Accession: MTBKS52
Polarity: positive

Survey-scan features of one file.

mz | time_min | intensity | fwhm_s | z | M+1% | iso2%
840.842 | 0.71 | 2.1e1 | 3 | - | - | -
110.312 | 0.71 | 2.0e1 | 2 | - | - | -
355.941 | 0.71 | 2.0e1 | 3 | - | - | -
232.933 | 0.71 | 2.0e1 | 5 | - | - | -
468.918 | 0.71 | 1.8e1 | 3 | - | - | -
450.902 | 0.72 | 6.4e1 | 4 | - | - | -
215.920 | 0.72 | 6.0e1 | 4 | - | - | -
498.914 | 0.72 | 5.8e1 | 4 | - | - | -
256.950 | 0.72 | 5.6e1 | 4 | - | - | -
754.865 | 0.72 | 4.9e1 | 3 | - | - | -
110.267 | 0.72 | 4.7e1 | 3 | - | - | -
870.843 | 0.72 | 4.4e1 | 3 | - | - | -
300.909 | 0.72 | 3.9e1 | 4 | - | - | -
327.904 | 0.72 | 3.6e1 | 4 | - | - | -
582.899 | 0.72 | 3.2e1 | 3 | - | - | -
500.904 | 0.72 | 3.2e1 | 4 | - | - | -
680.836 | 0.72 | 2.7e1 | 3 | - | - | -
285.896 | 0.72 | 2.7e1 | 4 | - | - | -
816.789 | 0.72 | 2.4e1 | 3 | - | - | -
985.801 | 0.72 | 2.0e1 | 3 | - | - | -
538.891 | 0.72 | 1.8e1 | 3 | - | - | -
186.961 | 0.72 | 1.8e1 | 3 | - | - | -
267.932 | 0.72 | 1.8e1 | 4 | - | - | -
469.923 | 0.72 | 1.7e1 | 3 | - | - | -
770.834 | 0.72 | 1.6e1 | 3 | - | - | -
529.870 | 0.73 | 3.9e1 | 3 | - | - | -
105.006 | 0.73 | 3.2e1 | 5 | - | - | -
153.039 | 0.73 | 2.9e1 | 4 | - | - | -
145.945 | 0.73 | 2.1e1 | 3 | - | - | -
100.028 | 0.74 | 6.2e1 | 4 | - | - | -
481.859 | 0.74 | 4.3e1 | 3 | - | - | -
297.953 | 0.74 | 2.6e1 | 4 | - | - | -
149.961 | 0.74 | 2.5e1 | 3 | - | - | -
510.793 | 0.78 | 6.7e1 | 2 | - | - | -
472.874 | 0.85 | 3.9e1 | 3 | - | - | -
176.896 | 0.85 | 2.9e1 | 4 | - | - | -
502.833 | 0.85 | 2.1e1 | 3 | - | - | -
116.038 | 0.85 | 2.0e1 | 2 | - | - | -
118.089 | 0.86 | 4.6e1 | 3 | - | - | -
293.151 | 0.86 | 2.2e1 | 2 | - | - | -
494.844 | 0.86 | 1.8e1 | 3 | - | - | -
177.069 | 0.87 | 7.0e1 | 3 | - | - | -
203.057 | 0.87 | 5.1e1 | 4 | - | - | -
212.853 | 0.88 | 6.6e1 | 2 | - | - | -
159.054 | 0.89 | 5.4e1 | 2 | - | - | -
134.050 | 0.91 | 4.8e1 | 10 | - | - | -
149.071 | 0.91 | 2.5e1 | 3 | - | - | -
666.186 | 0.92 | 7.2e1 | 3 | - | - | -
247.052 | 0.92 | 5.1e1 | 3 | - | - | -
1189.442 | 0.92 | 4.8e1 | 3 | - | - | -
204.094 | 0.92 | 4.6e1 | 3 | - | - | -
1578.491 | 0.92 | 3.6e1 | 3 | 2 | 150 | -
1227.380 | 0.92 | 3.4e1 | 3 | - | - | -
279.053 | 0.93 | 7.2e1 | 4 | - | - | -
514.135 | 0.93 | 7.0e1 | 4 | - | - | -
136.066 | 0.93 | 6.9e1 | 3 | - | - | -
618.243 | 0.93 | 6.8e1 | 2 | - | - | -
152.061 | 0.93 | 5.7e1 | 3 | - | - | -
265.024 | 0.93 | 3.7e1 | 5 | - | - | -
1006.827 | 0.93 | 3.3e1 | 2 | - | - | -
175.113 | 0.93 | 3.3e1 | 2 | - | - | -
1177.383 | 0.93 | 3.2e1 | 2 | - | - | -
883.764 | 0.93 | 2.8e1 | 2 | - | - | -
485.133 | 0.93 | 2.6e1 | 2 | - | - | -
174.083 | 0.94 | 6.7e1 | 2 | - | - | -
364.075 | 0.94 | 6.2e1 | 2 | - | - | -
696.226 | 0.94 | 5.0e1 | 3 | - | - | -
541.147 | 0.94 | 3.9e1 | 3 | - | - | -
645.182 | 0.94 | 3.9e1 | 3 | - | - | -
631.155 | 0.94 | 2.8e1 | 3 | - | - | -
370.079 | 0.94 | 1.9e1 | 4 | - | - | -
366.118 | 0.95 | 7.2e1 | 4 | - | - | -
385.098 | 0.95 | 2.9e1 | 6 | - | - | -
525.666 | 0.95 | 2.4e1 | 3 | - | - | -
797.139 | 0.96 | 6.1e1 | 7 | - | - | -
396.044 | 0.96 | 4.6e1 | 8 | - | - | -
776.121 | 0.96 | 3.9e1 | 7 | - | - | -
455.020 | 0.96 | 3.5e1 | 8 | - | - | -
382.461 | 0.96 | 1.9e1 | 4 | - | - | -
204.141 | 0.96 | 6.2e1 | 4 | - | - | -
247.047 | 0.96 | 3.6e1 | 6 | - | - | -
805.201 | 0.96 | 3.2e1 | 3 | - | - | -
519.012 | 0.97 | 2.5e1 | 7 | - | - | -
927.246 | 0.97 | 2.3e1 | 3 | - | - | -
227.021 | 0.98 | 6.8e1 | 3 | - | - | -
569.126 | 0.98 | 4.2e1 | 4 | - | - | -
113.027 | 0.98 | 3.0e1 | 4 | - | - | -
279.047 | 0.98 | 2.2e1 | 2 | - | - | -
1101.113 | 0.98 | 1.6e1 | 4 | - | - | -
601.076 | 0.99 | 3.5e1 | 4 | - | - | -
141.021 | 0.99 | 2.2e1 | 4 | - | - | -
174.896 | 0.99 | 1.9e1 | 6 | - | - | -
244.000 | 1.00 | 5.1e1 | 4 | - | - | -
143.040 | 1.00 | 2.8e1 | 4 | - | - | -
675.990 | 1.00 | 2.3e1 | 4 | - | - | -
758.996 | 1.00 | 2.2e1 | 4 | - | - | -
860.153 | 1.00 | 2.0e1 | 5 | - | - | -
805.173 | 1.01 | 1.9e1 | 4 | - | - | -
184.080 | 1.01 | 1.6e1 | 2 | - | - | -
499.117 | 1.02 | 2.9e1 | 3 | - | - | -
